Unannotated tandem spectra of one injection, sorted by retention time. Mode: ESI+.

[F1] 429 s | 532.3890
{141.1348, 514}, {156.0950, 507}, {169.1068, 413}, {175.1100, 405}, {177.8992, 376}, {189.1660, 449}, {191.1838, 413}, {203.1406, 629}, {228.1633, 463}, {231.1216, 398}, {306.2556, 434}, {387.1517, 420}, {436.2224, 535}, {464.3131, 550}, {469.3170, 355}, {495.4019, 413}, {530.2822, 369}, {532.3842, 999}

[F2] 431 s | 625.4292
{105.0379, 335}, {163.0759, 999}, {186.7867, 313}, {203.1520, 378}, {207.1124, 346}, {214.9702, 378}, {215.1743, 378}, {221.1240, 335}, {245.1375, 319}, {281.1877, 459}, {337.1242, 367}, {399.3661, 572}, {427.3635, 437}, {435.3234, 454}, {461.1445, 362}, {461.1957, 378}, {605.4697, 551}, {623.4235, 443}

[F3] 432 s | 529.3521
{85.0732, 538}, {111.0798, 391}, {138.0977, 405}, {147.0092, 475}, {165.0904, 412}, {176.8217, 447}, {189.1661, 419}, {191.1810, 412}, {192.1856, 510}, {194.1279, 454}, {295.1900, 419}, {297.1983, 559}, {328.2035, 657}, {430.2187, 412}, {451.3316, 468}, {509.3934, 587}, {526.4205, 999}, {527.4388, 573}

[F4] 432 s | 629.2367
{147.1178, 166}, {171.1033, 157}, {183.1288, 198}, {201.1227, 171}, {231.1398, 171}, {261.1120, 271}, {271.1629, 174}, {290.1771, 163}, {291.0853, 182}, {291.2685, 174}, {296.1848, 187}, {336.2015, 179}, {350.2847, 157}, {363.2612, 147}, {409.1223, 190}, {463.2430, 182}, {507.2020, 223}, {629.2390, 999}

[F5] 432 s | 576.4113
{99.0463, 241}, {109.0630, 286}, {145.0993, 236}, {171.1149, 222}, {197.1367, 309}, {239.1609, 268}, {256.1417, 268}, {281.1891, 250}, {294.2141, 241}, {343.2843, 286}, {367.0752, 259}, {388.2753, 232}, {397.3441, 758}, {398.3516, 395}, {415.3610, 281}, {416.3785, 245}, {563.3350, 245}, {576.4156, 999}

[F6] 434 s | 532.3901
{95.0823, 198}, {127.0759, 168}, {171.0954, 188}, {178.0715, 185}, {181.1299, 172}, {211.1341, 212}, {233.1265, 202}, {253.2164, 178}, {265.2440, 165}, {335.2105, 168}, {336.8248, 192}, {350.3030, 175}, {410.0540, 161}, {456.2904, 195}, {497.3496, 192}, {498.5215, 161}, {530.3231, 262}, {532.3839, 999}

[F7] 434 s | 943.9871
{95.0493, 486}, {140.0646, 539}, {189.1167, 566}, {246.1426, 681}, {285.0993, 566}, {373.1904, 495}, {375.2093, 460}, {401.8630, 628}, {413.3979, 628}, {455.2548, 530}, {531.2529, 460}, {615.1392, 469}, {626.0441, 583}, {728.1242, 504}, {789.4319, 495}, {795.8627, 654}, {925.5187, 725}, {943.9835, 999}

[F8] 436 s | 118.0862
{91.0588, 230}, {118.0863, 999}

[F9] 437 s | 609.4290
{145.1038, 291}, {159.0794, 220}, {161.1345, 227}, {176.1928, 287}, {215.0660, 224}, {299.2542, 272}, {307.1952, 239}, {308.1960, 212}, {315.1942, 250}, {373.2438, 209}, {390.7816, 212}, {395.3659, 999}, {396.3619, 261}, {397.3680, 294}, {429.3731, 227}, {494.3530, 231}, {591.3322, 220}, {607.3763, 283}

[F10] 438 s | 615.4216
{89.0572, 122}, {102.0601, 119}, {135.0772, 255}, {180.1412, 161}, {192.0172, 145}, {207.0949, 126}, {213.1201, 170}, {227.1671, 149}, {286.2616, 124}, {369.1762, 122}, {379.3405, 126}, {415.2549, 147}, {420.2322, 119}, {507.3259, 126}, {529.3525, 126}, {563.4566, 129}, {572.8672, 158}, {615.4226, 999}

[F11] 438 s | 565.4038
{89.0619, 583}, {105.0724, 557}, {117.0925, 592}, {166.0929, 645}, {188.0982, 460}, {226.9485, 566}, {239.1319, 619}, {253.8524, 477}, {263.2402, 469}, {327.7579, 583}, {349.7708, 530}, {410.3153, 460}, {461.2718, 469}, {556.8904, 504}, {557.3951, 628}, {557.8957, 999}, {563.3793, 681}, {565.4094, 742}

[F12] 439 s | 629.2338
{96.0851, 999}, {97.0991, 764}, {99.0441, 776}, {99.0797, 694}, {105.0683, 694}, {128.1155, 658}, {171.0796, 740}, {207.0921, 681}, {213.1694, 823}, {229.1700, 681}, {254.0172, 823}, {285.2031, 623}, {297.1807, 764}, {322.2175, 729}, {353.2968, 705}, {417.2341, 635}, {610.4144, 635}, {626.4813, 670}

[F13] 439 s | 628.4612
{133.0906, 395}, {173.1399, 481}, {192.1908, 474}, {240.1012, 439}, {275.1642, 417}, {286.6889, 453}, {311.1906, 532}, {311.2187, 417}, {311.3063, 453}, {375.1974, 647}, {463.2379, 453}, {495.2640, 410}, {597.4147, 417}, {603.3427, 424}, {607.4220, 439}, {613.4092, 424}, {626.4315, 460}, {628.4659, 999}

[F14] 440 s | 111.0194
{88.0209, 687}, {95.0532, 812}, {106.0324, 999}

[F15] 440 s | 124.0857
{123.0432, 92}, {123.0763, 397}, {124.0531, 460}, {124.0877, 999}

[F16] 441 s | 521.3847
{89.0603, 981}, {173.1270, 531}, {187.1344, 585}, {245.1362, 657}, {259.1472, 594}, {261.1159, 657}, {308.7339, 639}, {328.2766, 657}, {330.7413, 531}, {373.2940, 567}, {406.2465, 594}, {414.7524, 855}, {417.2442, 810}, {512.8217, 657}, {512.8718, 999}, {513.3804, 819}, {515.3511, 792}, {517.6589, 567}

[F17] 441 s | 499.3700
{89.0613, 607}, {117.0995, 656}, {125.0914, 539}, {135.0912, 588}, {145.0967, 588}, {146.0898, 568}, {177.1112, 685}, {199.1258, 656}, {211.1369, 999}, {257.1637, 548}, {283.1658, 627}, {287.1707, 568}, {312.1173, 539}, {333.1898, 578}, {420.7991, 588}, {450.0820, 558}, {497.3539, 725}, {499.3683, 783}

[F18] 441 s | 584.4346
{89.0613, 611}, {123.1182, 708}, {129.0940, 553}, {188.9910, 553}, {246.2049, 786}, {257.2466, 650}, {275.1150, 679}, {310.1957, 611}, {323.3285, 650}, {331.1210, 679}, {343.1698, 630}, {386.2718, 640}, {428.1961, 757}, {449.3442, 582}, {539.4104, 592}, {549.3987, 562}, {564.3256, 562}, {584.4349, 999}

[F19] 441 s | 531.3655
{123.0829, 518}, {133.0816, 390}, {147.0718, 451}, {181.0496, 383}, {193.1126, 451}, {215.0604, 376}, {233.1143, 473}, {281.1955, 586}, {314.2176, 451}, {322.2534, 443}, {353.3195, 451}, {361.2857, 593}, {455.8657, 413}, {501.8292, 533}, {503.8307, 428}, {528.9688, 428}, {529.3712, 661}, {531.3677, 999}

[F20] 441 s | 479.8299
{123.1204, 999}, {133.0885, 790}, {205.1628, 639}, {213.1232, 802}, {220.9424, 836}, {221.1315, 569}, {247.0854, 650}, {263.1468, 744}, {269.2314, 569}, {296.1126, 906}, {327.2077, 685}, {437.2233, 627}, {445.3727, 662}, {460.2864, 779}, {462.3645, 592}, {465.3733, 604}, {468.6708, 616}, {469.3420, 581}

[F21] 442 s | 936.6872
{89.0598, 822}, {122.0748, 507}, {133.0832, 423}, {303.1945, 430}, {323.1067, 453}, {328.1432, 446}, {333.1606, 430}, {365.2145, 492}, {414.2469, 423}, {494.7201, 599}, {512.0428, 492}, {533.2567, 438}, {738.4270, 492}, {770.4333, 500}, {902.8880, 446}, {920.6318, 430}, {934.6104, 699}, {936.6874, 999}

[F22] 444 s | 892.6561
{85.0987, 211}, {89.0609, 215}, {121.0972, 189}, {131.0664, 202}, {132.0720, 179}, {172.1369, 173}, {177.0594, 202}, {198.2346, 189}, {201.1900, 195}, {221.1491, 195}, {226.9634, 170}, {241.2547, 173}, {278.2031, 211}, {307.1151, 192}, {465.3355, 211}, {877.4850, 189}, {889.5355, 224}, {892.6517, 999}

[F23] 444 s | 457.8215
{85.1060, 488}, {89.0589, 999}, {107.0871, 450}, {111.1404, 579}, {124.0973, 480}, {141.1653, 503}, {177.1017, 511}, {188.0974, 564}, {210.1212, 854}, {219.1699, 549}, {232.1197, 511}, {243.1202, 458}, {276.1544, 595}, {318.7157, 541}, {347.1657, 465}, {351.2005, 488}, {446.8260, 801}, {447.2971, 496}

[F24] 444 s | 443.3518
{121.1015, 159}, {138.1302, 239}, {183.1150, 214}, {199.1453, 183}, {234.1351, 162}, {243.1326, 166}, {253.2067, 180}, {257.1604, 162}, {262.9177, 180}, {280.9820, 214}, {285.2468, 204}, {297.2287, 211}, {302.2260, 169}, {304.2754, 225}, {363.1620, 173}, {389.3212, 166}, {409.3253, 162}, {443.3514, 999}

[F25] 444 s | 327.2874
{78.0951, 465}, {165.9213, 224}, {242.9063, 103}, {267.2711, 534}, {272.8739, 930}, {284.9682, 569}, {285.2602, 603}, {285.2837, 637}, {293.2187, 413}, {301.0555, 999}, {306.8399, 327}, {309.2334, 672}, {309.2788, 482}, {310.2235, 672}, {311.1871, 654}

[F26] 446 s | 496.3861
{89.0572, 721}, {99.1193, 755}, {133.0975, 633}, {151.0130, 666}, {151.1010, 611}, {210.0867, 633}, {226.9545, 744}, {257.2497, 688}, {287.2143, 710}, {314.0447, 644}, {354.2204, 621}, {397.3008, 611}, {477.3392, 621}, {481.3739, 677}, {493.3515, 677}, {494.3013, 611}, {494.3487, 621}, {496.3883, 999}

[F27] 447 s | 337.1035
{145.0992, 160}, {147.1176, 131}, {195.0845, 153}, {209.0997, 182}, {224.1271, 999}, {225.1288, 236}, {238.9845, 218}, {261.1706, 233}, {291.1938, 134}, {293.2359, 58}, {296.1709, 102}, {317.8790, 153}, {321.2871, 167}, {324.3839, 178}, {335.1449, 113}, {337.1041, 694}

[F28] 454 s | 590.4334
{95.0881, 131}, {96.0540, 119}, {147.1104, 126}, {173.0982, 124}, {175.1180, 159}, {275.1612, 145}, {317.1693, 119}, {383.1759, 145}, {411.3683, 117}, {413.2726, 194}, {465.2901, 124}, {549.5479, 166}, {574.2627, 159}, {587.0238, 126}, {587.4900, 117}, {588.5516, 121}, {588.9037, 126}, {590.4297, 999}

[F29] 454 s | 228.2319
{136.9111, 64}, {175.1469, 195}, {228.2298, 999}

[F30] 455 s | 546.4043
{80.9475, 113}, {119.0866, 129}, {125.0960, 136}, {162.1407, 129}, {174.0962, 123}, {182.9458, 120}, {191.0188, 120}, {197.0861, 118}, {335.2543, 113}, {337.2473, 123}, {416.1512, 134}, {468.8175, 139}, {474.0316, 120}, {519.3976, 141}, {525.8555, 113}, {526.4346, 118}, {538.0607, 136}, {546.4045, 999}

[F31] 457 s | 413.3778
{95.0862, 322}, {117.0733, 500}, {126.1343, 404}, {135.9104, 360}, {154.0478, 449}, {161.1297, 379}, {163.1421, 379}, {201.1649, 360}, {228.1813, 348}, {242.2039, 404}, {244.8999, 335}, {289.1180, 417}, {350.1544, 367}, {393.3526, 341}, {395.3624, 468}, {396.3691, 341}, {399.2672, 417}, {413.3777, 999}

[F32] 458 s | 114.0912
{83.4963, 486}, {91.5433, 308}, {114.0892, 999}

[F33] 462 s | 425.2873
{111.0798, 160}, {150.0278, 137}, {187.1481, 160}, {213.1145, 133}, {215.1537, 109}, {226.9487, 122}, {234.1597, 131}, {275.1876, 126}, {310.8228, 117}, {313.2106, 142}, {339.2261, 197}, {367.3644, 102}, {376.2112, 148}, {390.1378, 104}, {407.3653, 104}, {409.2975, 106}, {423.3109, 142}, {425.2899, 999}

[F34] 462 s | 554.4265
{89.0554, 281}, {111.1217, 347}, {177.1098, 323}, {181.0978, 257}, {183.1017, 224}, {184.2117, 233}, {193.1623, 252}, {227.1584, 247}, {253.2512, 333}, {271.2619, 271}, {317.2767, 243}, {328.2407, 228}, {397.3764, 361}, {412.2347, 247}, {537.3737, 247}, {539.5048, 276}, {551.3788, 257}, {554.4203, 999}

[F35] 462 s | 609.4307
{119.0843, 251}, {137.1368, 506}, {151.1157, 268}, {161.0666, 272}, {178.1245, 251}, {191.1204, 264}, {215.1771, 255}, {229.1973, 298}, {231.1668, 255}, {351.1779, 276}, {391.3206, 285}, {393.3742, 259}, {409.3458, 259}, {411.3573, 999}, {413.3736, 306}, {429.3723, 276}, {447.3785, 327}, {493.3683, 306}

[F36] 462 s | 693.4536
{161.0943, 489}, {186.0835, 357}, {245.1394, 357}, {291.1563, 379}, {301.2110, 357}, {330.2679, 357}, {352.9049, 401}, {394.2243, 401}, {399.2054, 357}, {403.0395, 394}, {410.7628, 576}, {413.2646, 489}, {416.2362, 408}, {566.3015, 423}, {631.4075, 365}, {659.4000, 394}, {674.1993, 394}, {691.4600, 999}

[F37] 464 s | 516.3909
{107.0830, 736}, {150.9568, 791}, {200.8630, 680}, {225.1252, 666}, {227.1293, 624}, {245.1422, 791}, {261.1338, 999}, {302.1706, 708}, {313.2808, 638}, {343.9211, 680}, {393.2377, 902}, {397.6732, 638}, {417.3599, 763}, {461.3443, 708}, {469.4756, 680}, {475.9415, 652}, {479.3347, 666}, {499.3526, 638}

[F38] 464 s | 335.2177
{97.1010, 112}, {125.0312, 195}, {151.0055, 145}, {212.0041, 121}, {219.0461, 126}, {222.1286, 96}, {278.7304, 110}, {283.9420, 104}, {317.1381, 165}, {318.2082, 137}, {319.1983, 162}, {319.2800, 137}, {321.3115, 82}, {333.1893, 112}, {333.2147, 135}, {335.2198, 999}

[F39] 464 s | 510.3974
{89.0646, 298}, {133.0837, 341}, {149.0648, 348}, {163.1087, 292}, {199.1564, 298}, {203.0240, 348}, {203.1062, 335}, {283.8482, 422}, {313.2664, 292}, {314.9294, 304}, {316.1406, 385}, {349.2354, 304}, {465.3748, 422}, {471.2689, 434}, {474.2773, 292}, {493.3625, 304}, {508.3335, 298}, {510.3945, 999}

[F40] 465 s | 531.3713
{107.0871, 612}, {111.0062, 448}, {130.0737, 543}, {161.9126, 534}, {181.0921, 508}, {195.1009, 439}, {221.1076, 405}, {225.0685, 405}, {309.2807, 620}, {313.2737, 603}, {321.2438, 999}, {335.2209, 422}, {371.2299, 594}, {451.3517, 413}, {511.3499, 543}, {525.3622, 422}, {529.2562, 456}, {529.3796, 775}

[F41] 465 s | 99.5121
{97.0089, 999}

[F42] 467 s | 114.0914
{82.0619, 441}, {114.0900, 999}

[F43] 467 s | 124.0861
{88.5271, 170}, {90.5208, 242}, {102.7925, 318}, {124.0850, 999}

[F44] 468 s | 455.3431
{111.0818, 999}, {126.9639, 617}, {137.1298, 666}, {179.1767, 666}, {186.0971, 641}, {199.1426, 666}, {200.1539, 703}, {205.2027, 777}, {219.1465, 703}, {227.1853, 715}, {257.0841, 728}, {261.2573, 666}, {285.0624, 962}, {289.2091, 617}, {424.2071, 715}, {453.3374, 641}, {453.3485, 715}, {455.3448, 641}

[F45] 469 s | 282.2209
{107.0847, 67}, {111.0442, 52}, {134.0952, 104}, {155.1106, 52}, {194.8765, 53}, {195.9659, 68}, {210.1273, 92}, {211.1747, 34}, {242.2410, 48}, {246.0586, 25}, {263.2406, 68}, {263.9184, 34}, {267.1253, 44}, {282.2207, 999}

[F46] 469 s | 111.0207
{97.0052, 653}, {104.9178, 306}, {111.0170, 999}

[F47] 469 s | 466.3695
{93.0655, 495}, {95.0881, 495}, {125.0560, 504}, {131.1053, 534}, {133.0931, 821}, {147.0767, 534}, {149.1356, 682}, {169.1353, 682}, {173.9704, 564}, {179.0092, 712}, {239.1476, 495}, {240.1540, 544}, {289.2127, 594}, {343.2916, 504}, {421.1829, 564}, {421.3520, 999}, {425.2849, 613}, {449.3770, 742}

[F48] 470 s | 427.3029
{81.0691, 364}, {121.1082, 369}, {132.9922, 189}, {139.1134, 194}, {153.0894, 238}, {168.0330, 209}, {173.0773, 218}, {173.1139, 204}, {201.9494, 189}, {202.0794, 199}, {226.9577, 267}, {241.1962, 271}, {249.1333, 204}, {360.8552, 325}, {404.9135, 301}, {425.3216, 262}, {425.3762, 271}, {427.3014, 999}

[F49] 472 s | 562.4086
{121.0710, 411}, {129.0533, 411}, {161.1296, 444}, {204.1816, 385}, {205.1144, 372}, {217.1586, 444}, {248.1646, 405}, {289.2191, 379}, {313.2809, 444}, {395.7768, 405}, {425.3371, 856}, {427.2053, 340}, {483.3432, 353}, {485.3661, 999}, {486.3512, 444}, {502.3788, 346}, {507.3440, 366}, {527.3635, 366}

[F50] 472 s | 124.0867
{95.5150, 40}, {124.0870, 999}

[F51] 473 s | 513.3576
{91.0550, 325}, {133.0846, 320}, {167.1040, 340}, {175.1142, 330}, {179.1085, 355}, {187.1535, 340}, {191.1815, 817}, {207.1351, 558}, {217.1030, 320}, {218.2028, 335}, {278.0939, 335}, {285.2167, 345}, {364.1973, 325}, {435.3265, 314}, {453.3325, 882}, {481.3802, 492}, {510.3438, 999}, {511.3564, 817}

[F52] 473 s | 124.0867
{123.0918, 379}, {124.0464, 411}, {124.0859, 999}, {124.1128, 209}

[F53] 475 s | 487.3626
{117.0495, 384}, {152.0800, 365}, {155.1055, 378}, {157.0850, 423}, {158.0910, 340}, {175.0925, 589}, {193.0877, 583}, {207.1437, 327}, {213.1115, 563}, {231.1222, 532}, {249.1866, 352}, {313.2755, 819}, {345.2166, 371}, {367.9323, 378}, {429.3240, 327}, {469.3458, 512}, {470.3573, 999}, {485.3600, 628}

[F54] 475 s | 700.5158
{179.1394, 342}, {221.0192, 303}, {267.1575, 354}, {277.1432, 308}, {278.2298, 417}, {321.1587, 320}, {321.1943, 320}, {339.0905, 314}, {353.1984, 365}, {364.2124, 337}, {399.0543, 394}, {429.2704, 303}, {643.4277, 371}, {655.4902, 314}, {660.4313, 314}, {667.4541, 571}, {698.4486, 331}, {700.5148, 999}

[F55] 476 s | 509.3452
{125.1315, 64}, {133.0357, 53}, {133.0838, 102}, {134.0925, 61}, {148.1296, 60}, {249.1332, 67}, {253.7576, 58}, {266.1382, 59}, {270.8811, 53}, {284.1769, 97}, {313.2820, 61}, {327.8589, 59}, {444.2765, 59}, {477.8911, 57}, {489.3186, 57}, {493.4019, 206}, {507.3316, 80}, {509.3457, 999}

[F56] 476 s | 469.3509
{89.0629, 432}, {111.0818, 432}, {123.0410, 370}, {125.0581, 193}, {151.0766, 323}, {157.0900, 317}, {174.9917, 245}, {201.0604, 245}, {236.2144, 245}, {252.0220, 349}, {252.8337, 193}, {288.1754, 198}, {415.3078, 276}, {429.3611, 328}, {454.3135, 208}, {455.3650, 343}, {467.3177, 213}, {469.3520, 999}

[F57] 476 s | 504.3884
{111.0792, 458}, {121.1038, 679}, {157.0898, 496}, {175.0916, 709}, {213.1136, 984}, {214.1139, 694}, {218.9199, 496}, {231.1220, 999}, {279.2122, 442}, {309.1461, 488}, {313.2785, 717}, {314.2768, 755}, {325.2795, 458}, {469.3538, 900}, {470.1826, 541}, {470.3603, 984}, {471.3593, 496}, {501.3420, 724}

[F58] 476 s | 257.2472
{85.1043, 617}, {89.0610, 484}, {90.9849, 320}, {103.0769, 999}, {109.1003, 219}, {117.0861, 421}, {129.0895, 390}, {139.1133, 382}, {155.9707, 297}, {159.1347, 312}, {164.9191, 140}, {177.1521, 398}, {199.0921, 445}, {219.2171, 219}, {240.1630, 336}, {257.2446, 765}

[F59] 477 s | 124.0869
{108.0625, 269}, {124.0872, 999}

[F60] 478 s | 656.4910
{133.0834, 999}, {253.0994, 568}, {286.8339, 467}, {293.2087, 522}, {300.2595, 550}, {310.2751, 550}, {319.1491, 522}, {335.2177, 522}, {371.3339, 467}, {394.2755, 477}, {406.2265, 467}, {416.2442, 477}, {423.2945, 458}, {491.3965, 504}, {517.3380, 578}, {620.4615, 504}, {638.4353, 550}, {639.4755, 651}

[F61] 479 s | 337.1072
{123.1116, 263}, {124.0818, 263}, {177.1679, 219}, {213.0099, 102}, {227.1432, 180}, {239.0244, 234}, {277.1531, 253}, {292.2358, 166}, {337.1084, 999}

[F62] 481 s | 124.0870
{107.0542, 340}, {107.0974, 313}, {124.0846, 999}

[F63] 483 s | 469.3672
{95.0900, 388}, {109.1017, 363}, {123.1164, 414}, {131.0893, 433}, {137.1314, 344}, {161.1372, 999}, {183.1196, 445}, {201.1647, 573}, {254.2011, 344}, {259.1632, 350}, {283.1825, 388}, {345.9373, 401}, {391.3340, 414}, {409.3689, 414}, {410.3531, 382}, {451.3576, 477}, {467.2474, 356}, {469.3740, 782}

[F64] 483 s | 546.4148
{101.1044, 468}, {129.0985, 484}, {163.1496, 603}, {173.1165, 476}, {177.1627, 507}, {189.1221, 484}, {191.1094, 484}, {203.1518, 595}, {205.2027, 547}, {244.1753, 476}, {245.1435, 547}, {269.0911, 571}, {303.2188, 452}, {377.2992, 492}, {397.3406, 539}, {409.3416, 500}, {469.3680, 999}, {486.3969, 571}

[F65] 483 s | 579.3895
{190.1186, 281}, {199.1173, 371}, {257.2530, 329}, {283.2527, 347}, {289.1211, 329}, {291.1901, 347}, {329.0731, 305}, {444.8549, 305}, {521.3427, 365}, {522.3463, 341}, {530.3825, 365}, {545.3464, 449}, {546.3508, 431}, {555.5384, 311}, {576.3605, 305}, {577.3515, 299}, {577.3918, 305}, {579.3843, 999}

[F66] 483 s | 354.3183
{183.0048, 324}, {213.1376, 410}, {214.0790, 367}, {216.9185, 418}, {219.2141, 384}, {235.2407, 495}, {239.2212, 367}, {245.2140, 290}, {285.2637, 418}, {299.2785, 538}, {313.2935, 854}, {313.3372, 273}, {314.1647, 316}, {315.2932, 418}, {331.3019, 435}, {332.3000, 999}, {349.3102, 461}, {350.3103, 444}

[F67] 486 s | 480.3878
{90.9754, 424}, {97.0972, 394}, {125.0949, 795}, {129.0624, 538}, {133.0862, 416}, {145.1016, 401}, {160.1269, 477}, {227.1225, 734}, {239.1498, 424}, {241.1808, 568}, {285.2807, 409}, {307.2617, 394}, {399.2888, 447}, {432.3612, 431}, {437.3690, 416}, {441.1897, 401}, {465.3802, 416}, {480.3938, 999}

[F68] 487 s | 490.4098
{97.0992, 235}, {113.0559, 239}, {184.8977, 226}, {201.1536, 348}, {217.1457, 599}, {221.2262, 235}, {239.2428, 221}, {267.2616, 226}, {281.3257, 226}, {313.2719, 439}, {314.2776, 256}, {381.7997, 291}, {390.7939, 274}, {404.7375, 239}, {440.3675, 248}, {455.3770, 999}, {456.3833, 235}, {459.0703, 226}

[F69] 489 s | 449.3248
{82.9884, 130}, {121.0994, 100}, {195.1206, 148}, {201.1196, 146}, {203.1801, 105}, {221.2439, 105}, {226.2334, 135}, {242.8445, 156}, {243.9362, 151}, {378.3193, 115}, {385.3659, 130}, {415.3564, 120}, {430.1853, 125}, {432.3734, 120}, {435.3174, 133}, {447.2970, 107}, {447.3511, 105}, {449.3260, 999}

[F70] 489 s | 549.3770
{101.0745, 189}, {148.1248, 242}, {171.0667, 189}, {191.1039, 212}, {212.0912, 189}, {217.1909, 261}, {255.0068, 257}, {278.0342, 189}, {307.3034, 227}, {317.0500, 185}, {321.9180, 193}, {411.3511, 227}, {480.3889, 201}, {502.3726, 254}, {511.3742, 231}, {534.4144, 220}, {547.3559, 386}, {549.3774, 999}

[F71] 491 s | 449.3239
{89.0685, 285}, {95.1055, 255}, {98.9809, 251}, {99.1174, 260}, {142.1616, 199}, {151.0791, 242}, {176.0162, 290}, {227.1823, 260}, {284.2373, 212}, {297.2701, 238}, {385.3894, 234}, {395.3658, 242}, {407.3372, 199}, {414.3766, 199}, {427.3205, 255}, {447.3135, 285}, {447.3265, 311}, {449.3222, 999}

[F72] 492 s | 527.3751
{80.9485, 253}, {123.0036, 282}, {151.1119, 457}, {159.1148, 660}, {167.1143, 282}, {175.1486, 450}, {187.1487, 278}, {199.1426, 275}, {201.1645, 999}, {203.1858, 428}, {219.1730, 314}, {235.1676, 503}, {257.1447, 257}, {269.2355, 293}, {407.3242, 368}, {449.3339, 403}, {467.3571, 749}, {468.3596, 346}

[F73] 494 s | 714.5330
{95.0881, 386}, {133.0862, 356}, {155.1773, 298}, {167.1091, 304}, {233.1599, 275}, {257.1127, 286}, {366.2450, 368}, {379.7707, 286}, {402.1978, 409}, {403.2549, 315}, {445.3960, 286}, {505.4608, 292}, {527.3423, 327}, {534.3777, 321}, {573.3149, 275}, {668.1734, 310}, {672.3267, 345}, {714.5244, 999}

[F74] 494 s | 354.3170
{113.0748, 840}, {131.0847, 285}, {143.1041, 412}, {147.0766, 373}, {169.0627, 444}, {198.8846, 278}, {226.9546, 349}, {242.8445, 380}, {243.0336, 293}, {270.1259, 325}, {301.1627, 333}, {313.2879, 579}, {331.2982, 444}, {332.3124, 301}, {338.8783, 412}, {349.3176, 357}, {354.3127, 999}

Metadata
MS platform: maXis
Run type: blank
Method: C18 positive ESI, maXis Q-TOF
Dataset: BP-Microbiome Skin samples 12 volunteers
